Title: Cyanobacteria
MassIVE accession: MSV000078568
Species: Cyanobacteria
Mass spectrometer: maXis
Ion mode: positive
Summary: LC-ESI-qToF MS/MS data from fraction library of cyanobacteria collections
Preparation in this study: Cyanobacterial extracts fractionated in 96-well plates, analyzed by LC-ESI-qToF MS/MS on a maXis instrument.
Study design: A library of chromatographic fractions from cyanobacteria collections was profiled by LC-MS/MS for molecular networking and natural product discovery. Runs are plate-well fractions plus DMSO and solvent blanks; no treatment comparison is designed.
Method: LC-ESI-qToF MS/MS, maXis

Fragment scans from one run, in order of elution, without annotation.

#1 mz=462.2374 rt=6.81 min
462.2387 100
147.1031 9
442.3058 8
379.1642 8
179.0518 7
299.1382 6
283.2011 6
217.0982 6
367.1458 6
373.7193 6
217.0308 6
279.1528 6
375.2715 6
416.2101 6
382.9562 6
133.0836 6
457.2224 6
460.4028 6
311.1499 5
317.1682 5
454.4687 5
181.1058 5
251.0690 5
269.9683 5
334.1777 5
353.1184 5
303.1135 5
381.1550 5
410.1899 5
414.2390 5
415.1833 5
363.2662 5
429.3587 5
447.9200 5
374.2065 5
460.2846 4

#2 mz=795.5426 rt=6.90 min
795.5438 100
383.2762 7
793.5383 5
105.0755 4
429.3387 4
382.2689 4
362.6789 4
462.3058 4
586.3237 4
725.7198 4
361.2211 4
524.1686 4
531.3243 4
98.0678 4
165.0921 4
173.1308 3
278.2228 3
612.4009 3
476.2101 3
656.2006 3
447.1543 3
358.2125 3
753.7597 3
379.2461 3
449.0081 3
195.0101 3
501.1998 3
702.6995 3
507.3095 3
625.7319 3
468.3361 3
534.8444 3
352.2741 3
467.3605 3
477.3313 3
730.9839 3

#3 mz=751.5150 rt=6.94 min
751.5179 100
382.2724 14
383.2790 5
302.1929 4
417.1614 4
227.9556 4
394.8296 4
537.2223 4
389.2823 4
676.2692 3
443.6511 3
662.7943 3
694.4301 3
240.0694 3
732.4161 3
476.1364 3
116.0639 3
242.1277 3
730.4998 3
119.0831 3
179.0495 3
247.1678 3
359.2379 3
366.8604 3
408.2338 3
453.3330 3
516.8263 3
375.1989 3
600.3347 3
735.9000 3
393.2216 3
671.7143 3
682.1592 3
345.2381 3
405.1672 3
435.2938 3

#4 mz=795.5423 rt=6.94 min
795.5446 100
382.2705 53
437.3029 13
167.1032 13
314.2158 12
578.7386 11
343.2292 11
772.3647 10
437.8733 10
496.2573 10
658.8239 10
284.1435 10
534.8077 10
629.8812 9
364.2499 9
701.7661 9
379.1880 9
333.0294 9
245.9395 9
265.1731 9
561.6061 9
298.1549 8
308.1663 8
441.2230 8
298.9149 8
593.9050 8
615.4141 8
383.2772 8
374.8481 8
791.6053 8
792.3782 7
247.1709 7
257.1355 7
791.4989 7
149.0895 7
275.1836 7

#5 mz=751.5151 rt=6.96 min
751.5179 100
383.2857 10
382.2737 8
444.2381 4
749.5088 3
194.1189 3
261.1404 3
393.2176 3
677.2864 3
389.2693 3
235.1422 3
348.2895 3
390.2709 3
428.3494 3
437.1352 3
310.1820 3
431.2626 3
209.0540 3
276.1650 3
393.1584 3
349.2943 3
440.3202 3
730.4834 3
748.3595 3
395.2651 3
415.1920 3
438.2595 3
527.1346 3
296.0929 2
451.2249 2
749.4325 2
147.0381 2
174.1353 2
200.0169 2
395.1895 2
412.8997 2

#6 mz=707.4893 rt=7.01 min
382.2720 100
707.4908 89
348.2867 74
383.2747 27
349.2893 25
377.2274 11
378.2343 10
474.3829 5
384.2768 5
386.2586 4
446.3495 4
359.2200 4
379.2319 4
350.2942 4
268.1076 3
501.9974 3
661.5286 3
235.1695 3
383.1356 3
381.1863 3
236.1526 3
263.1252 3
402.1437 3
384.2350 2
411.2550 2
353.2054 2
399.2433 2
594.2391 2
383.2137 2
207.1732 2
316.0917 2
276.1483 2
316.1880 2
386.1609 2
455.2373 2
561.3226 2

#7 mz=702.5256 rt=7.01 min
348.2871 100
377.2292 73
349.2903 30
382.2712 12
378.2318 11
379.2352 5
350.2878 3
387.2411 2

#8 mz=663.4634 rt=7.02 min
663.4644 100
348.2859 29
349.2873 10
377.2267 5
457.1588 5
133.1066 3
335.2156 3
273.1434 2
207.1356 2
502.3988 2
261.1692 2
333.1999 2
353.2115 2
566.2422 2
166.0499 2
294.1096 2
336.1528 2
378.2359 2
609.9107 2
513.2709 2
311.1044 2
377.2677 2
262.9219 2
347.2451 2
580.2137 2
585.4424 2
124.9038 2
309.2186 2
493.8167 2
207.0978 2
351.2995 2
595.2293 2
192.9586 2
327.1350 2
349.1733 2
631.3871 2

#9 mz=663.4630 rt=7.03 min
663.4665 100
348.2855 20
349.2911 8
341.2089 4
377.2349 3
335.2204 3
185.1053 2
212.1067 2
369.2443 2
556.2647 2
625.3630 2
241.1095 2
208.1005 2
351.2174 2
661.2859 2
248.1635 2
361.2473 2
526.2007 2
321.1829 2
477.2309 2
317.2050 2
139.0359 2
313.1685 2
133.0652 2
483.2981 2
194.0854 2
318.2153 2
370.8968 2
439.1805 2
232.0544 2
369.7707 2
580.2089 2
233.1100 2
350.2930 2
549.3903 2
323.1405 2

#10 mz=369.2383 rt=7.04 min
369.2395 100
245.1106 14
246.1188 11
205.0836 9
350.2732 9
347.2376 7
353.2145 7
321.2364 7
119.0808 7
294.2769 7
331.2191 7
299.1021 6
156.0910 6
234.2304 6
133.1020 6
285.1472 6
272.1246 6
279.1862 6
147.0815 5
321.2863 5
153.0671 5
157.0972 5
264.0850 5
291.1679 5
168.0847 5
179.0732 5
351.1503 5
209.1316 5
164.0808 5
271.3175 5
315.1123 5
327.1638 5
206.0860 5
338.1042 4
367.2860 4
204.1069 4

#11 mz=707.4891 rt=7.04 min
707.4943 100
382.2711 98
348.2858 80
349.2922 38
383.2766 31
350.2896 19
236.1465 17
377.2323 17
382.1700 12
339.1994 12
500.3966 12
446.2727 12
539.2719 12
313.1263 11
618.3004 10
546.2272 10
114.0931 10
380.2365 10
209.1143 10
578.2162 10
601.2365 10
176.1554 9
200.1266 9
601.2950 9
705.2680 9
283.1644 9
378.2291 9
383.2218 9
394.6714 9
402.2993 9
237.0841 9
273.1532 9
343.2178 9
475.2155 9
260.1986 9
306.1428 9

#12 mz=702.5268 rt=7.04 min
348.2868 100
377.2310 52
349.2853 16
378.2343 15
382.2696 13
375.2254 5
489.2804 5
321.1793 5
209.0970 5
408.2972 5
573.7166 5
360.2152 5
403.1701 5
226.9557 5
392.2706 5
563.1583 5
371.8979 4
298.1118 4
356.3575 4
456.2357 4
465.3058 4
267.7330 4
579.2504 4
353.2121 4
686.3391 4
303.1240 4
377.1015 4
427.8796 4
145.0489 4
183.1149 4
345.8889 4
364.2225 4
562.7758 4
236.1319 4
273.1894 4
301.2039 4

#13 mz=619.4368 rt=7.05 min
619.4380 100
555.0399 6
453.2814 5
579.2357 5
303.1065 4
577.7900 4
349.1761 4
499.7654 4
503.4831 4
616.3318 4
326.8792 4
369.2272 4
575.2190 4
167.0824 4
349.3008 4
440.1192 4
168.0795 4
525.9329 4
235.0565 3
517.2203 3
527.2025 3
609.1879 3
529.3984 3
291.1523 3
292.2317 3
598.4138 3
616.4531 3
350.1848 3
530.3514 3
558.6611 3
562.2413 3
545.1954 2

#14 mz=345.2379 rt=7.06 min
345.2386 100
219.0980 24
131.0934 20
343.2211 18
309.0329 18
329.2493 17
177.0599 17
235.1419 17
274.2001 16
235.1694 15
147.0090 15
177.1606 15
279.2293 15
198.2052 14
241.0940 14
159.1193 14
225.1617 14
173.1358 14
188.1149 13
259.1298 13
201.1216 12
175.1503 12
220.1086 12
239.1786 12
171.1121 12
257.1862 12
289.2317 12
311.2236 12
133.1019 11
161.0508 11
271.1239 11
297.1758 11
187.1553 11

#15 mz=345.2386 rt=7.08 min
345.2386 100
178.0927 11
219.0968 10
343.2223 7
221.1284 7
192.1519 7
222.1092 6
161.1265 6
165.9112 6
174.0903 6
189.1624 6
203.1022 6
260.1598 6
321.2538 5
220.0979 5
233.0406 5
201.1695 5
218.1228 5
327.2246 5
220.1410 5
152.9044 5
324.1535 5

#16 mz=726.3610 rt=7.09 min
726.3602 100
579.2957 49
547.2711 14
382.2683 11
580.2975 11
605.2666 11
561.2469 10
377.2197 10
491.2410 9
546.2596 9
545.2505 9
695.3434 9
157.9239 8
220.1676 8
639.3151 8
287.2447 8
323.1867 8
352.0829 7
638.3299 7
642.3541 7
238.8769 7
378.2309 7
577.2379 7
685.3532 7
492.2440 7
239.1539 7
345.2394 7
429.1564 7
506.2650 7
532.2479 7
548.2899 7
573.2388 7
574.2452 7
624.4219 7
477.8001 7
552.2999 7

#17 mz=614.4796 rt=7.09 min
145.1014 100
614.4855 78
296.1300 65
317.2070 56
383.2170 49
558.2798 47
395.0661 46
148.0484 44
341.1520 44
505.2082 44
534.8433 44
468.1691 43
496.7751 43
546.1335 42
234.1570 41
404.2334 41
498.8667 41
606.7681 41
253.1324 39
287.1704 39
373.1690 39
397.1735 39
427.2659 39
378.2344 38
399.2468 37
437.2301 37
226.9495 36
327.1670 36
221.1491 35
293.1680 35
317.1467 35
457.3370 35
124.9437 34
415.2547 34
221.0071 33
226.9975 33

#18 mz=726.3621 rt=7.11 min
726.3651 100
579.2963 63
547.2698 29
580.2988 19
546.2559 18
606.2699 9
545.2491 8
573.2466 8
605.2787 7
639.3127 7
640.3199 6
574.2516 6
519.2686 5
548.2707 5
473.2302 5
575.2466 5
522.2786 5
387.2522 4
345.2349 4
507.2673 4
544.2222 4
607.2737 4
505.2603 4
485.2865 4
529.2645 4
440.5161 4
451.0722 3
506.2685 3
561.2468 3
580.4119 3
501.2614 3
502.2647 3
333.1706 3
390.2430 3
694.3279 3
342.2228 3

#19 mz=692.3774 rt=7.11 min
692.3781 100
579.2975 50
547.2685 24
580.3007 18
605.3328 15
573.2469 15
548.2753 12
519.2718 10
348.2870 9
147.0790 9
545.2597 9
591.2539 9
491.2450 8
546.2546 8
369.2352 8
313.1895 7
345.2415 7
406.2169 7
370.2032 7
544.2286 7
606.2806 7
632.3676 7
673.0087 7
662.3666 6
158.9963 6
242.2574 6
561.2471 6
185.0104 6
311.2588 6
377.2444 6
430.2707 6
434.3096 6
562.2565 6
578.2904 6
661.3389 6
268.1187 6

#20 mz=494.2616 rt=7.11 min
494.2634 100
451.1391 15
429.1646 15
181.1915 10
233.0124 9
366.1740 9
133.0996 9
356.1432 9
145.0608 8
315.0874 8
403.1739 8
145.0992 8
464.0241 8
181.1567 8
464.1343 8
491.3119 8
173.1332 7
417.1283 7
111.0858 7
112.9543 7
149.0577 7
174.0300 7
455.3220 7
165.0299 7
435.1063 7
451.2921 7
462.2321 7
239.1356 7
304.2651 7
147.1200 7
166.0857 7
179.0385 7
149.9776 6
403.2019 6
448.1265 6
139.0288 6

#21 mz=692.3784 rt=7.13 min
692.3807 100
579.2973 39
580.2946 21
547.2665 18
605.2726 17
605.3375 16
546.2631 10
519.2720 9
573.2470 8
660.3575 8
452.1977 7
606.2743 6
690.4336 6
359.2245 5
501.2576 5
345.2379 5
561.2513 5
371.2237 5
491.2386 5
559.2264 5
417.2018 4
440.2366 4
473.2283 4
593.3228 4
548.2659 4
578.2812 4
661.3754 4
126.0185 4
479.2203 4
579.6772 4
632.3608 4
186.0516 4
507.2690 4
384.2391 4
690.3903 4
263.1577 4

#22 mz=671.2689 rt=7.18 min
671.2726 100
348.2868 30
345.2375 28
521.2261 22
593.2385 19
346.2491 17
440.2111 16
568.2665 16
539.2535 16
584.2619 16
570.2446 15
653.2653 15
540.2669 14
349.2841 14
567.2577 12
522.2249 12
483.2045 12
516.6002 11
669.4312 11
565.2154 11
660.8384 11
569.2305 10
509.1853 10
555.2285 10
643.3043 10
308.2397 10
454.7326 10
654.2717 10
348.2328 9
561.0899 9
145.1138 9
259.9229 9
504.3285 9
585.2756 9
612.2606 9
511.1884 8

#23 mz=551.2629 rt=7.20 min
551.2659 100
297.1774 13
523.2717 13
463.2027 12
450.2366 12
535.2593 10
247.1273 10
157.1948 9
378.1736 9
475.2425 8
461.2316 8
474.2581 8
478.2411 8
484.4461 8
548.7244 8
370.2538 8
168.9817 8
460.2544 8
505.2558 8
243.1230 8
363.2140 8
461.2611 8
468.3169 8
212.0839 7
369.1516 7
209.0168 7
260.9284 7
331.1871 7
177.1107 7
442.1519 7
220.9367 7
402.8512 7
536.1622 7
186.0953 7
278.2065 7
270.9182 6

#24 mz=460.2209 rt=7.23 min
460.2237 100
219.0826 10
279.2014 10
279.1599 9
421.1180 9
427.7361 9
185.1149 8
292.1846 8
206.0177 8
244.7362 8
249.1745 8
155.0278 8
414.2559 8
443.3536 8
111.0838 8
201.1672 7
361.1796 7
224.0240 7
372.8893 7
151.1086 7
180.0897 7
440.3539 7
431.7010 7
292.1608 7
458.3032 7
326.9014 6
441.2314 6
351.2141 6
392.6693 6
418.4104 6
173.1178 6
257.9724 6
311.2698 6
333.2184 6
200.1522 6
275.1077 6

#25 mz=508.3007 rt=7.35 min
508.2982 100
323.1441 10
363.1296 9
416.1721 9
470.2043 8
506.2379 8
371.2416 8
168.0821 7
381.6953 7
300.0925 7
465.2026 7
235.1297 7
429.7134 7
363.3117 7
455.7127 7
188.1559 7
487.3054 6
504.8269 6
353.2194 6
297.0351 6
406.8349 6
221.1374 6
277.0518 6
473.2302 6
271.1305 5
320.9045 5
461.3000 5
292.2283 5
489.1525 5
506.4574 5
431.2173 4

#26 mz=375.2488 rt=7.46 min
375.2506 100
289.1163 10
304.6676 8
117.0478 7
202.1134 7
291.1374 7
256.1368 6
359.2143 6
168.0690 6
218.1021 6
262.1603 6
284.1495 6
287.1737 6
309.1656 6
320.2556 6
194.0962 6
347.2631 6
373.2291 6
167.0385 5
280.1044 5
370.6816 5
112.9880 5
257.0040 5
339.1581 5
218.0462 5
285.1477 5
157.0995 5
273.1429 5
304.1675 5
355.1675 5
236.0643 5
129.0707 5
295.2332 5
200.0925 5
276.1247 5
261.1591 5

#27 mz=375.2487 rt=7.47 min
375.2512 100
364.2118 14
305.6768 8
285.6854 7
233.1352 7
285.1481 7
300.3204 7
304.1594 7
283.6940 7
251.1544 7
264.1886 6
357.1734 6
135.0911 6
149.0238 6
257.1450 6
213.0500 6
259.2333 6
285.2348 6
214.0942 6
267.0464 6
373.2696 6
337.1390 6
203.1003 6
286.1633 6
305.1096 6
281.1691 5
329.1939 5
119.0483 5
156.0961 5
158.0292 5
262.9381 5
302.1478 5
167.0414 5
283.0942 5
305.1756 5
373.2296 5

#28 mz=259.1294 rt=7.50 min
259.1273 100
180.1026 41
177.0704 39
161.0456 38
245.1406 38
187.0735 37
187.1511 37
240.0980 37
95.0907 36
159.0564 36
181.0146 36
223.0564 36
215.0618 35
257.0746 35
229.0622 34
178.0863 33
122.1056 31
142.0085 31
155.1027 31
165.0154 31
169.1028 31
189.1333 31
189.1660 31
215.0238 31
231.1031 31
207.1712 31
237.9488 31
93.0695 30
243.0665 30
257.1822 30
257.2845 29
177.0228 28
187.0231 28
199.1477 28
161.0936 27
166.0804 27

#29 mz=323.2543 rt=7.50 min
323.2526 100
275.2005 19
321.2411 18
294.2764 13
119.0853 12
177.1259 11
303.2271 10
277.1747 10
161.1315 9
257.1827 9
263.1766 8
277.2248 8
138.0658 8
159.0815 7
128.0642 7
303.2831 7
239.1853 7
191.0939 7
203.1795 6
157.0821 6
121.0653 6
139.0733 6
153.0915 6
136.0828 6
270.1775 6
147.0794 6
163.0701 6
171.1172 6
249.2273 6
286.2369 6
220.1233 6
229.1984 6
109.0976 5
121.1003 5
173.1307 5
254.1563 5

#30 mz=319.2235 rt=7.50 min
319.2238 100
317.2615 23
105.0691 13
257.1909 12
275.2000 10
173.1305 9
109.1038 9
303.2266 8
106.0781 8
159.1192 8
255.1949 7
317.2072 7
133.0972 7
263.2186 7
200.8732 7
203.1383 7
239.1323 7
251.1256 7
101.9990 7
163.1082 7
184.1261 7
191.1430 7
205.1411 7
157.0995 6
179.1396 6
145.0655 6
247.1641 6
316.2612 6
161.1328 6
169.1209 6
123.0797 6
221.1462 6
189.1228 6
215.1931 6
122.0946 6
249.1802 6

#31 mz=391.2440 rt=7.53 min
391.2435 100
262.1779 12
263.1794 6
48.9762 6
250.1840 6
389.2628 5
140.0535 5
389.1929 5
143.0800 5
318.1714 4
279.1848 4
306.2220 4
329.2469 4
189.1232 4
316.2642 4
274.0808 4
132.0863 4
157.0993 4
321.2319 4
224.0768 4
261.1693 4
341.1725 4
318.2144 3
374.1956 3
262.2518 3
234.1901 3
293.2050 3
297.1236 3
327.2168 3
192.1405 3
209.1396 3
247.2481 3
248.1534 3
334.1114 3
345.1776 3
255.0769 3

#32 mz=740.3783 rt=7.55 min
740.3812 100
593.3115 70
594.3160 37
547.2727 26
565.2884 19
595.3182 16
619.2838 15
546.2642 14
639.3214 12
548.2687 12
620.2950 12
737.5932 11
573.2477 11
377.2170 10
455.2119 9
561.2518 9
545.2408 9
593.3793 8
640.3256 8
375.2484 8
341.1720 8
499.2453 8
500.2246 8
520.2800 7
706.4288 7
666.3546 7
262.1222 7
574.2502 7
133.0928 6
193.0913 6
563.2813 6
332.2233 6
548.5044 6
239.1203 6
385.2440 6
573.4874 6

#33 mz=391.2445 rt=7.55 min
391.2458 100
262.1761 20
263.1795 13
324.1987 7
212.0865 7
143.0542 7
296.1818 6
389.2660 6
291.1680 6
373.2157 6
389.2049 6
255.1698 6
388.2920 6
342.1857 5
388.2468 5
180.1082 5
231.1337 5
284.1634 5
323.1957 5
343.2208 5
277.0951 5
345.1713 5
229.1319 5
364.1888 5
236.1581 5
303.1865 5
331.1504 5
333.1489 5
346.2371 5
352.8233 5
293.1978 5
295.1893 5
194.0855 5
107.0823 4
151.1060 4
152.0690 4

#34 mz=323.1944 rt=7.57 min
323.1947 100
275.1980 43
229.1952 13
257.1886 13
163.1457 11
149.0901 11
159.1154 10
117.0682 10
145.1042 10
213.1656 9
189.1286 8
215.1803 8
258.1921 8
321.1821 8
276.2063 8
321.2434 8
321.2999 7
303.2280 7
129.0751 7
234.1598 7
247.2000 7
123.0773 6
133.0558 6
139.1093 6
151.1178 6
197.0940 6
133.1017 6
135.1149 6
238.1205 6
294.2797 6
61.0888 6
105.0721 6
169.1181 6
306.2397 6
141.0726 6
157.0894 6

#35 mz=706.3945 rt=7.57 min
343.2218 100
706.3928 68
593.3116 29
344.2262 20
347.2547 20
385.2341 17
594.3145 16
547.2711 15
605.3391 14
369.2390 14
619.2853 13
546.2609 10
548.2709 9
367.2233 9
574.2518 8
573.2496 7
345.2368 7
386.2373 7
474.2413 7
593.5199 6
606.3408 6
317.1786 6
487.2442 6
382.2781 6
501.2600 6
545.2520 5
591.2981 5
619.4973 5
361.2301 5
592.3016 5
620.2928 5
235.0988 5
521.2956 5
520.2668 5
565.2783 5
373.2328 4

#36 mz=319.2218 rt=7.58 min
317.1784 100
319.2222 89
275.1974 62
257.1900 50
149.1373 21
133.0999 20
187.1122 19
131.0836 19
111.0415 19
237.1816 19
175.1447 18
125.0971 17
157.0931 17
178.1268 17
219.1717 17
279.2311 15
173.1334 15
203.0566 14
168.1024 13
229.1906 13
205.0183 13
274.1996 12
191.0744 12
312.7277 12
148.0022 12
209.9493 12
169.0224 12
207.0925 12
297.1856 12
151.1186 11
128.0596 11
135.1166 11
187.1483 11
262.1215 11
95.0842 11
145.1026 11

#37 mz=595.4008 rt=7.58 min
317.1773 100
335.1892 46
318.1829 35
336.1964 19
277.1407 11
275.1946 11
301.2051 9
595.3996 9
157.0951 8
226.1553 8
321.2358 8
341.1754 7
371.1720 7
93.0790 6
222.1208 6
261.0721 6
265.1463 6
129.0729 6
319.2155 6
337.1928 6
385.2531 6
447.3170 6
150.8488 6
201.1749 6
441.3636 6
111.0394 6
234.9035 6
348.2872 6
150.0700 5
315.2352 5
137.0968 5
275.0902 5
286.3208 5
259.2166 5
305.1365 5
323.1989 5

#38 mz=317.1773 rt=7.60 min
317.1758 100
315.2237 12
279.2267 11
222.1244 10
168.0968 10
201.0925 10
48.0445 10
283.1994 9
143.0844 9
164.1131 9
177.1001 9
181.0995 9
277.2128 9
159.0909 9
308.7272 9
119.0225 9
209.0802 8
292.2065 8
245.1489 8
310.2012 8
121.0627 8
122.0941 8
124.9899 8
148.9233 8
258.1050 8
293.2929 7
137.0242 7
219.0959 7
224.1060 7
288.9190 7
315.1840 7
137.1291 7
147.1121 7
161.0096 7
173.1350 7
225.1620 7

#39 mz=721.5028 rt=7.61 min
721.5034 100
385.2306 50
361.2334 26
386.2329 8
362.2351 8
367.2249 8
179.0703 6
315.1874 6
193.0814 6
259.1235 6
339.1828 6
299.1526 5
249.1069 5
180.0805 5
177.1068 5
135.0811 5
357.2318 5
359.2085 4
385.1611 4
387.2562 4
358.1802 4
167.0679 4
233.1217 4
248.1340 4
277.2161 4
356.1907 4
369.2154 4
443.2041 4
199.0683 4
213.1301 4
683.8610 4
357.1789 4
520.1904 4
341.2057 4
375.1811 4
273.1500 4

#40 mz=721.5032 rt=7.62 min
721.5060 100
385.2336 53
361.2333 28
386.2350 17
219.0994 6
193.0822 5
275.1576 4
357.2462 4
359.2135 4
367.2229 4
259.1398 3
253.1595 3
383.2159 3
343.2236 3
328.2510 3
719.5591 3
381.2630 3
232.1387 3
325.2756 3
351.1494 3
233.1253 3
372.2587 3
392.3209 3
243.0788 3
382.2691 3
541.3987 3
323.2006 3
387.2384 2
225.1656 2
386.1872 2
442.2169 2
258.1496 2
314.2853 2
362.2408 2
556.8409 2
677.1288 2
